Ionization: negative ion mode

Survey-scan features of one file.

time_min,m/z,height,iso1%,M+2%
10.31,129.866,6.1e0,-,-
10.32,117.926,2.4e1,-,-
10.32,143.863,9.1e0,-,-
10.32,173.834,6.3e0,-,-
10.33,101.926,5.1e0,-,-
10.35,136.871,2.0e1,-,-
10.36,122.892,1.3e1,-,-
10.36,112.985,1.0e1,-,-
10.37,153.868,7.1e0,-,-
10.38,100.932,1.5e1,-,-
10.38,174.828,3.6e1,-,-
10.38,405.259,1.6e1,-,-
10.38,151.876,9.1e0,-,-
10.38,207.841,7.9e0,-,-
10.38,118.991,6.1e0,-,-
10.38,178.974,5.9e0,-,-
10.39,117.929,2.2e1,-,-
10.39,177.843,7.1e0,-,-
10.44,115.919,3.8e1,-,-
10.44,177.850,8.9e0,-,-
10.45,179.840,8.1e0,-,-
10.46,143.860,9.2e0,-,-
10.47,405.272,2.7e1,-,-
10.47,110.942,5.1e0,-,-
10.48,134.991,1.0e1,-,-
10.49,102.946,1.7e1,-,-
10.49,159.867,1.4e1,-,-
10.49,176.830,8.1e0,-,-
10.50,128.928,5.1e0,-,-
10.51,177.849,1.1e1,-,-
10.51,118.991,6.7e0,-,-
10.52,183.015,1.5e1,-,-
10.53,100.931,1.9e1,-,-
10.54,137.007,3.2e1,-,-
10.54,102.949,1.8e1,-,-
10.54,135.903,1.3e1,-,-
10.54,201.800,9.5e0,-,-
10.54,101.941,5.1e0,-,-
10.55,195.808,5.8e1,-,-
10.55,136.877,2.5e1,-,-
10.55,164.837,2.1e1,-,-
10.55,207.838,6.1e0,-,-
10.56,125.874,4.5e1,-,-
10.56,146.938,8.1e0,-,-
10.58,178.862,8.8e0,-,-
10.59,168.836,4.7e1,-,-
10.59,145.928,9.3e0,-,-
10.59,129.871,6.1e0,-,-
10.60,195.812,6.1e1,-,-
10.60,127.871,3.0e1,-,-
10.60,112.983,8.1e0,-,-
10.61,153.872,1.0e1,-,-
10.62,136.871,2.3e1,-,-
10.62,135.898,8.2e0,-,-
10.62,134.988,6.1e0,-,-
10.63,199.804,4.4e1,-,-
10.63,297.739,5.1e0,-,-
10.65,405.273,1.3e1,-,-
10.65,103.919,1.1e1,-,-
10.65,107.906,5.1e0,-,-
10.65,201.801,1.1e1,-,-
10.66,265.148,2.6e1,-,-
10.67,114.938,9.1e0,-,-
10.68,143.866,1.2e1,-,-
10.69,164.838,2.7e1,-,-
10.69,100.932,2.3e1,-,-
10.69,117.929,1.9e1,-,-
10.69,178.840,6.3e0,-,-
10.69,125.929,5.1e0,-,-
10.70,153.869,1.3e1,-,-
10.71,485.290,1.1e1,-,-
10.71,135.900,8.1e0,-,-
10.71,118.991,6.1e0,-,-
10.71,177.842,1.1e1,-,-
10.72,199.808,4.6e1,-,-
10.72,339.205,1.9e1,-,-
10.72,308.696,6.1e0,-,-
10.73,136.871,2.2e1,-,-
10.74,125.871,4.2e1,-,-
10.74,127.873,2.8e1,-,-
10.74,117.931,1.9e1,-,-
10.74,151.876,8.0e0,-,-
10.75,153.873,6.6e0,-,-
10.76,138.876,1.5e1,-,-
10.76,141.868,1.9e1,-,-
10.76,162.986,1.0e1,-,-
10.77,161.860,1.2e1,-,-
10.77,178.976,7.4e0,-,-
10.77,118.921,7.3e0,-,-
10.79,164.833,1.7e1,-,-
10.79,339.197,1.5e1,-,-
10.79,112.989,9.1e0,-,-
10.80,180.852,8.1e0,-,-
10.80,177.854,7.1e0,-,-
10.81,103.918,1.4e1,-,-
10.81,206.973,1.3e1,-,-
10.82,201.799,8.1e0,-,-
10.82,174.827,3.4e1,-,-
10.82,102.950,2.2e1,-,-
10.83,125.874,4.7e1,14,-
